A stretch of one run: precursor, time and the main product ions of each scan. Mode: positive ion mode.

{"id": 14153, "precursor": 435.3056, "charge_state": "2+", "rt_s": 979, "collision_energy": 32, "mz": [668.527,426.800,426.301,425.802,313.273,273.999,272.989,265.270,264.269,259.002,258.008,257.003,256.002,196.977,195.068,185.078,184.073,184.037,181.052,167.037,125.000,121.102,104.107,95.086,86.096,81.070,79.054,69.070], "rel": [3,24,14,29,3,2,2,3,26,3,2,2,9,2,3,3,100,2,3,2,5,2,4,2,13,2,2,3]}

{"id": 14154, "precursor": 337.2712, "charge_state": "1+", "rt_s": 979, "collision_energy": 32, "mz": [335.158,308.980,290.963,258.864,242.906,239.059,229.038,225.043,220.884,219.872,218.867,211.025,203.878,203.021,202.874,201.865,199.027,189.005,185.010,181.051,174.990,170.995,167.036,157.016,143.000,140.984,131.000,67.935], "rel": [41,55,63,13,16,36,14,48,81,19,94,15,21,36,65,21,24,100,43,15,45,43,18,21,16,13,20,19]}

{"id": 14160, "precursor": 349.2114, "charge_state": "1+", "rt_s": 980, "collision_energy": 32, "mz": [349.206,320.957,302.948,272.983,218.892,216.873,200.879,139.015,51.940], "rel": [100,2,1,3,1,1,1,1,1]}

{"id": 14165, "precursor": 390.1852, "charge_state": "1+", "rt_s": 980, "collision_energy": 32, "mz": [362.234,358.166,239.035,178.980,165.971,139.992,137.178,80.947,72.938,64.007,55.935], "rel": [39,63,64,39,47,26,26,30,46,27,100]}

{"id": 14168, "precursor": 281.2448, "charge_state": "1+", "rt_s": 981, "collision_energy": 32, "mz": [281.247,267.963,266.986,263.235,250.179,245.228,236.918,226.890,208.882,180.888,165.092,147.118,135.116,133.103,123.117,121.100,119.086,109.101,97.101,95.086,93.069,85.029,83.085,81.070,80.948,69.070,57.070,55.054], "rel": [100,22,21,37,26,38,20,34,26,35,37,19,18,24,22,17,21,47,44,37,23,19,41,30,26,47,32,18]}

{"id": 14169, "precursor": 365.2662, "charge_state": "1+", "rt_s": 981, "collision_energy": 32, "mz": [365.271,337.934,336.932,334.164,333.157,332.149,319.197,318.916,255.069,234.902,230.868,220.886,219.872,218.911,218.869,203.879,202.874,201.865,200.860,80.949,55.935], "rel": [100,9,58,20,19,4,8,14,3,3,3,12,5,4,33,3,17,3,4,3,3]}

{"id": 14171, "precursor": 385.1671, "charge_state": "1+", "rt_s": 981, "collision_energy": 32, "mz": [325.211,311.297,302.811,299.057,266.984,215.809,181.071,163.060,100.112,82.944,80.948], "rel": [39,32,30,42,28,22,66,24,38,49,100]}

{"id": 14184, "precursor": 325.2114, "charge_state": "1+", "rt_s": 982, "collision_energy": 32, "mz": [325.208,314.964,308.975,297.952,296.953,290.964,278.941,272.952,242.905,234.897,230.875,221.886,220.884,219.874,218.869,216.890,203.881,202.873,201.865,184.864,145.966,144.957,102.948,84.938,83.930,80.948,67.935,51.940], "rel": [100,21,27,5,40,28,16,4,8,6,5,3,42,6,31,6,9,45,7,5,3,3,6,9,4,16,9,4]}

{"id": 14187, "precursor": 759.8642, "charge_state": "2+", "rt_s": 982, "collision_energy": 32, "mz": [920.849,759.866,757.865,755.872,612.895,600.894,599.893,598.891,597.898,596.894,584.900,556.881,538.869,513.297,467.920,453.927,440.915,439.915,437.920,435.919,405.874,397.904,377.880,307.804,303.808,291.807,273.796,184.074], "rel": [10,6,19,5,7,8,29,100,8,18,9,5,5,4,4,11,7,31,5,12,12,7,4,4,4,7,4,18]}

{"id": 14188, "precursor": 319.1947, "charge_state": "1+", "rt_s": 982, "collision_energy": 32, "mz": [319.197,304.943,286.999,242.906,240.099,236.878,234.899,230.868,221.884,220.934,220.884,219.874,218.868,217.861,216.891,203.878,202.873,201.864,200.857,184.862,173.010,161.010,131.951,118.943,102.948,84.938,67.935,51.940], "rel": [40,30,4,4,6,4,12,6,9,4,100,17,68,5,11,17,64,17,5,5,7,8,3,3,7,12,14,11]}

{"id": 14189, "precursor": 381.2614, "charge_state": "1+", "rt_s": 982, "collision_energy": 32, "mz": [313.267,157.130,100.112,80.947,69.070], "rel": [68,67,100,65,59]}

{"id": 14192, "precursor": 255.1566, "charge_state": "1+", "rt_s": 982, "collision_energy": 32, "mz": [255.158,241.042,227.022,223.097,222.992,216.889,213.011,211.028,208.978,196.957,186.935,168.924,166.945,149.134,125.027,98.984,95.086,87.080,84.960,80.948,76.933,71.999], "rel": [100,40,20,12,13,8,9,9,11,21,8,12,7,8,10,12,7,16,11,50,8,7]}

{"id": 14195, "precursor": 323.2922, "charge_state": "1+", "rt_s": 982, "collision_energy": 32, "mz": [309.937,308.935,290.929,252.874,248.880,236.878,234.861,226.895,224.879,222.900,220.885,218.866,209.887,208.884,207.874,206.868,202.873,200.878,191.881,190.873,188.857,163.005,144.996,102.948,84.938,80.948,72.937,55.935], "rel": [10,65,11,9,10,8,7,10,18,9,17,20,12,100,6,28,6,6,15,41,7,6,11,12,21,6,28,10]}

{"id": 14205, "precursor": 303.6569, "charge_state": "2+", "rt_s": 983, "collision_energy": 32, "mz": [368.213,366.214,315.029,314.030,312.025,295.151,259.002,256.026,241.105,240.100,218.891,200.879,189.005,185.013,184.073,181.027,158.019,125.001,107.071,104.107,97.101,95.086,89.060,86.096,83.086,81.070,69.070,57.070], "rel": [19,10,14,21,7,14,10,17,8,100,7,11,7,7,36,11,10,15,8,28,11,9,7,18,8,9,10,8]}

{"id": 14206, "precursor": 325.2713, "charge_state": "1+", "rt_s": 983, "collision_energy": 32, "mz": [325.272,315.960,314.963,308.976,297.954,296.953,291.963,290.960,278.940,242.903,234.897,230.874,221.886,220.884,219.875,218.868,216.892,203.877,202.874,201.866,184.865,144.995,102.948,84.937,83.930,82.945,80.947,67.935], "rel": [100,1,3,4,2,7,1,5,3,1,1,1,1,8,1,5,1,2,8,2,1,1,1,2,1,1,1,2]}

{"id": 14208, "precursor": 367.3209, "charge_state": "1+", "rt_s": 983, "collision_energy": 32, "mz": [367.324,349.314,335.171,293.284,163.149,149.132,137.133,135.117,123.117,121.101,111.117,111.081,109.101,107.086,97.101,97.065,95.086,93.070,85.101,83.086,81.070,79.055,71.086,69.070,67.054,57.070,57.034,55.055], "rel": [100,2,3,2,1,3,2,5,4,5,4,1,10,3,11,1,16,4,2,15,13,2,4,17,7,6,3,9]}

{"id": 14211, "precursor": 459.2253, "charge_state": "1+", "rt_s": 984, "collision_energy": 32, "mz": [413.218,339.288,337.179,273.065,259.046,245.031,233.031,231.016,226.942,213.955,203.869,203.021,174.990,166.985,157.018,153.021,145.016,81.070], "rel": [100,19,13,15,35,36,10,15,13,13,9,8,9,20,9,9,10,10]}

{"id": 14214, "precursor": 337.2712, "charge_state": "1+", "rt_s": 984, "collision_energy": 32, "mz": [335.166,333.150,322.921,308.978,308.902,290.964,272.953,258.867,253.076,242.907,239.058,234.901,230.869,225.043,220.883,219.873,218.867,216.887,208.884,203.880,202.873,201.867,199.028,189.005,185.011,174.991,170.996,67.935], "rel": [98,24,22,51,20,58,14,16,11,14,12,12,15,12,78,22,100,12,19,19,66,20,11,50,21,21,18,13]}

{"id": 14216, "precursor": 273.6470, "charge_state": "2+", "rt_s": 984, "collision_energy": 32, "mz": [504.239,503.246,485.241,349.243,240.965,234.901,221.884,220.884,219.874,218.867,217.952,216.956,216.891,215.938,214.941,212.975,210.970,203.878,202.872,201.865,167.033,154.943,136.931,121.029,102.949,84.937,67.935,51.940], "rel": [6,23,12,6,7,10,27,100,39,64,18,31,10,11,13,14,6,28,49,28,7,9,8,7,6,6,27,17]}

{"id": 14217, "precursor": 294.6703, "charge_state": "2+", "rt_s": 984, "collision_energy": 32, "mz": [294.672,280.840,268.902,266.828,265.822,250.892,240.101,236.879,221.883,208.885,203.874,190.873,184.072,157.538,148.533,129.526,95.086,83.085,82.945,81.071,80.948,72.937,56.661,54.153,53.614], "rel": [100,39,55,83,64,77,37,92,68,82,46,53,39,56,81,47,54,43,48,35,71,33,27,26,28]}

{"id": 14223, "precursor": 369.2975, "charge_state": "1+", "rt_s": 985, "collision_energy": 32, "mz": [369.298,355.190,337.183,335.171,320.961,229.052,200.881,147.118,130.981,95.085,81.069,64.044], "rel": [100,4,13,3,1,1,1,1,1,1,1,1]}

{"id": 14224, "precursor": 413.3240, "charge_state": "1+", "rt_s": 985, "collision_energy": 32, "mz": [411.202,371.170,340.182,301.148,287.079,273.067,259.047,245.032,237.116,231.016,227.022,223.100,217.039,209.083,205.002,203.022,195.067,189.009,181.053,174.991,170.999,167.035,166.983,157.017,153.022,145.016,143.000,131.001], "rel": [11,13,12,38,24,18,45,100,16,59,10,11,13,12,12,11,17,21,23,10,11,16,15,16,11,13,13,19]}

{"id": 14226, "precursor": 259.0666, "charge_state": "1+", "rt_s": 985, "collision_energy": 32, "mz": [245.051,231.036,227.048,219.877,218.871,215.040,213.025,203.880,201.866,201.025,197.029,185.926,185.031,183.015,170.119,167.020,140.903,82.945,80.948,78.961,67.935], "rel": [97,5,7,10,11,100,5,4,5,9,16,3,32,6,6,10,3,11,9,3,3]}

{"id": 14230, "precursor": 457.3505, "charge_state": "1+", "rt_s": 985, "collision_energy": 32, "mz": [457.349,337.185,82.944,80.948], "rel": [100,2,1,1]}

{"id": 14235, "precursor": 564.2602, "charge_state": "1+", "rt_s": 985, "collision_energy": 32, "mz": [503.207,271.984,228.939,215.957,197.825,80.948,61.069], "rel": [47,100,26,52,28,49,27]}

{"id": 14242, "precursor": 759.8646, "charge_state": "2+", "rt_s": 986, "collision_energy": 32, "mz": [921.822,920.829,759.865,757.867,612.884,600.894,599.893,598.892,597.901,596.897,584.914,556.878,538.866,512.852,453.933,440.919,439.915,437.917,435.921,423.889,405.872,397.905,380.739,377.877,307.800,303.804,291.805,184.074], "rel": [4,9,6,23,5,8,30,100,8,17,7,4,5,4,12,7,30,7,11,6,10,8,4,5,6,4,7,21]}

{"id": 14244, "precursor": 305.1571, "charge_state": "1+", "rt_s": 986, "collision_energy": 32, "mz": [305.159,291.966,290.962,277.851,276.853,275.941,258.844,242.906,236.879,234.900,232.884,230.870,221.885,220.934,220.884,219.876,218.869,217.861,216.887,203.880,202.873,201.866,200.855,184.863,102.948,84.938,67.935,51.940], "rel": [100,2,12,2,2,1,1,6,2,7,2,3,3,1,42,12,34,3,5,9,24,12,1,2,3,3,9,6]}

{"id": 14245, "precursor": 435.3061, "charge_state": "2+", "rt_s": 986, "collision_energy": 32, "mz": [668.524,426.801,426.302,425.799,403.217,367.275,327.282,265.273,264.269,259.003,256.004,238.080,196.975,185.076,184.074,184.036,182.950,181.054,165.016,164.986,125.000,104.107,95.085,93.069,86.097,81.070,80.948,69.070], "rel": [3,23,17,34,4,4,4,6,32,4,10,2,3,3,100,5,31,2,2,3,5,4,3,4,13,3,5,2]}

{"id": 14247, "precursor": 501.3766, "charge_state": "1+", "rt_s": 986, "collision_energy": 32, "mz": [501.379,487.300,302.816,80.948], "rel": [100,5,4,8]}

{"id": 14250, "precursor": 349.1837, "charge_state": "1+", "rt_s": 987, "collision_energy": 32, "mz": [349.182,320.954,302.945,275.323,272.984,218.888,216.874,200.880,139.015,80.947], "rel": [100,4,3,1,9,3,2,2,2,2]}

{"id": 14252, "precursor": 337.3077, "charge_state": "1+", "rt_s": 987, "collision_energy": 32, "mz": [322.930,320.956,309.974,308.981,308.906,291.962,290.966,272.953,262.896,258.867,248.879,242.906,236.880,234.898,230.870,221.885,220.883,219.873,218.867,216.889,208.883,203.880,202.874,201.865,189.008,80.947,67.935,51.940], "rel": [8,11,9,56,17,7,63,10,9,16,8,13,7,11,14,8,83,24,100,14,12,21,68,17,9,8,17,13]}

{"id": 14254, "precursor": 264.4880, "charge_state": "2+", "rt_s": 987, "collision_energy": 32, "mz": [289.920,247.242,243.463,236.955,236.456,234.960,234.461,229.452,227.953,227.453,224.879,220.998,220.444,209.883,208.883,206.868,190.874,146.974,135.118,121.102,106.959,97.102,95.086,81.070,80.948,74.938,72.937,69.070], "rel": [12,22,23,19,46,12,43,14,42,100,29,9,25,11,20,39,15,18,21,21,11,9,13,16,21,12,22,17]}

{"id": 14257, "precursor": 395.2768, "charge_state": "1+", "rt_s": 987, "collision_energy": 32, "mz": [395.280,188.305,112.838,95.987,87.460,80.948], "rel": [100,2,2,2,2,5]}

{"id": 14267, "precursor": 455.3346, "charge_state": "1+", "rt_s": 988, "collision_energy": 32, "mz": [455.335,452.168,441.918,441.294,411.877,393.856,302.796,203.882,113.841,80.947], "rel": [100,1,1,1,1,1,1,1,1,1]}

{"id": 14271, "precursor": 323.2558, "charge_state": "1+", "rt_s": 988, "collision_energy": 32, "mz": [323.256,309.939,308.936,290.924,252.872,248.879,236.879,234.861,226.895,224.879,222.900,220.884,218.866,209.888,208.884,207.875,206.868,191.881,190.873,188.860,144.996,131.951,118.944,102.949,84.938,80.948,72.937,55.935], "rel": [23,9,72,16,10,11,9,8,11,18,9,14,15,11,100,12,30,13,46,7,8,6,8,9,18,9,32,8]}

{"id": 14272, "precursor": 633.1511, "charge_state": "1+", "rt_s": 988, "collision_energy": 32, "mz": [633.151,264.267,151.870,80.948,64.978], "rel": [100,12,7,19,8]}

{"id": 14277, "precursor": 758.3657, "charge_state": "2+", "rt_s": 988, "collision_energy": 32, "mz": [918.842,917.851,916.844,772.861,755.862,613.907,612.891,600.904,599.893,598.892,597.897,596.898,595.898,594.900,584.895,582.885,538.869,453.924,449.238,440.917,439.915,437.921,435.920,405.872,397.903,303.810,291.807,184.073], "rel": [13,17,17,7,13,10,14,9,43,100,12,48,8,10,11,7,8,13,7,8,34,13,13,14,10,8,8,15]}

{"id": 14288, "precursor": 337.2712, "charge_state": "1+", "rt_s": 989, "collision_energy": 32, "mz": [337.271,322.919,308.979,308.897,302.813,290.966,283.879,276.949,272.950,258.863,248.879,242.905,234.900,230.867,220.885,219.873,218.867,216.889,208.885,203.879,202.873,201.866,190.870,184.863,84.937,80.947,67.935,51.940], "rel": [100,2,8,2,1,8,1,1,1,3,1,2,2,2,10,3,14,1,3,2,9,3,2,2,1,1,2,1]}

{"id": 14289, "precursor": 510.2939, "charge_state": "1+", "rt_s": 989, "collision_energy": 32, "mz": [510.294,478.204,467.256,449.240,226.022,204.001,185.991,182.980,167.980,142.948,124.938,62.982], "rel": [70,2,3,100,2,1,3,2,64,2,22,5]}

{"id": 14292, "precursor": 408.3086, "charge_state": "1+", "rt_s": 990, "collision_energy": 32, "mz": [269.186,250.175,91.055,81.019], "rel": [90,100,78,93]}

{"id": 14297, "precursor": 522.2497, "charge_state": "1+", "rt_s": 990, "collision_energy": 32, "mz": [522.248,462.205,461.198,326.031,312.014,283.961,271.982,269.968,268.973,264.978,253.974,251.967,250.962,246.952,243.928,242.959,241.973,238.962,228.941,228.889,215.957,213.940,210.930,190.925,185.947,182.936,172.916,100.075], "rel": [100,9,5,6,10,6,5,16,5,15,5,6,24,4,8,6,4,12,79,4,11,33,10,7,11,8,8,6]}

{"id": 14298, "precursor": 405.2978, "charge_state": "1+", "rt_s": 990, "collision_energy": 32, "mz": [151.370,117.895,88.223,80.948,69.855], "rel": [71,60,63,100,71]}

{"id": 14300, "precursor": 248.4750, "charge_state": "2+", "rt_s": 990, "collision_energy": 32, "mz": [233.154,227.453,220.034,188.018,161.097,159.065,143.264,142.594,109.101,102.154,99.080,99.044,95.086,93.542,69.201], "rel": [31,64,30,22,67,100,19,24,24,21,46,36,20,26,20]}

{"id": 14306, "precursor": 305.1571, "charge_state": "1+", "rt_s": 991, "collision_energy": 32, "mz": [305.159,290.962,277.854,276.852,272.954,242.904,236.880,234.899,232.885,230.869,221.884,220.935,220.884,219.876,218.869,217.862,216.891,204.885,203.880,202.915,202.874,201.866,184.864,102.948,84.938,68.943,67.935,51.940], "rel": [100,11,2,2,1,5,2,7,2,3,4,2,40,12,33,3,4,1,9,2,24,10,2,2,3,1,9,5]}

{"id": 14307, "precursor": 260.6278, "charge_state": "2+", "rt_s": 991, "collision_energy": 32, "mz": [302.759,247.051,246.052,231.972,229.119,226.939,220.881,219.876,218.868,217.041,216.043,213.959,211.940,203.940,202.871,201.867,185.927,171.101,170.914,168.926,144.959,131.951,84.938,80.948,67.935,65.279], "rel": [14,35,57,16,12,12,40,100,13,23,30,38,14,12,25,55,23,16,19,15,17,14,13,12,16,17]}

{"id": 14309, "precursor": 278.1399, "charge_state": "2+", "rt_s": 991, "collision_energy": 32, "mz": [480.206,480.056,478.182,314.325,254.972,247.950,236.174,229.939,216.956,208.883,206.867,196.928,191.876,181.051,173.912,165.517,150.989,149.986,144.329,124.016,95.086,83.085,80.948,72.937,69.070,57.070], "rel": [48,30,45,28,31,32,60,62,100,50,36,33,32,39,42,41,28,76,26,43,47,34,80,37,27,42]}

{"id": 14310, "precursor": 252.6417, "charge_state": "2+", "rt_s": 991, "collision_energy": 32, "mz": [461.237,443.234,304.504,228.894,221.116,221.013,220.015,210.885,197.117,196.920,195.913,192.020,180.927,179.108,175.007,163.007,141.055,133.978,123.045,99.081,98.985,95.085,87.081,81.070,74.938,57.935,57.070,51.941], "rel": [18,8,7,7,11,11,25,24,100,10,18,8,10,9,25,11,34,6,7,20,43,7,27,7,18,7,13,7]}

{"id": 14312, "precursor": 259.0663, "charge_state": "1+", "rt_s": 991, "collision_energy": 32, "mz": [245.108,245.051,244.281,231.039,227.050,220.881,219.876,218.869,215.040,214.995,213.026,203.883,201.866,201.025,197.029,185.029,183.015,170.117,167.018,110.130,108.937,82.945,80.948,67.935,62.927,57.070], "rel": [4,100,2,5,11,3,9,10,92,5,5,4,5,8,15,30,7,5,11,2,2,7,8,4,2,3]}

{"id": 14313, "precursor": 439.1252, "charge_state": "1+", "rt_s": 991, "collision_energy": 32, "mz": [439.121,413.792,302.763,284.299,266.284,184.073], "rel": [100,9,6,6,15,44]}

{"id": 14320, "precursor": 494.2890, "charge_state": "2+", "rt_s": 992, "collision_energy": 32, "mz": [451.900,101.444,81.774,80.948,69.856], "rel": [100,36,37,82,39]}

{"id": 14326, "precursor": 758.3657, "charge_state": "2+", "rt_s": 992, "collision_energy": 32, "mz": [918.838,917.841,916.837,772.868,755.871,613.908,612.892,600.886,599.893,598.891,597.907,596.894,595.895,594.901,584.903,538.864,453.931,440.916,439.917,437.919,435.926,405.874,397.906,307.805,303.808,291.806,273.797,184.074], "rel": [13,21,17,8,14,12,16,13,48,100,14,45,7,9,12,7,15,8,36,12,16,16,9,9,8,11,8,28]}

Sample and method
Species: Homo sapiens
MS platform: Thermo Q Exactive HF-X Orbitrap
Preparation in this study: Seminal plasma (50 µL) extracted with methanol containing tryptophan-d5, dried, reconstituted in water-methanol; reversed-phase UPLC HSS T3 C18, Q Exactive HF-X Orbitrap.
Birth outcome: Live birth
Clinical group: low semen quality
Material: seminal plasma
Run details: seminal quality: LSQ
Title: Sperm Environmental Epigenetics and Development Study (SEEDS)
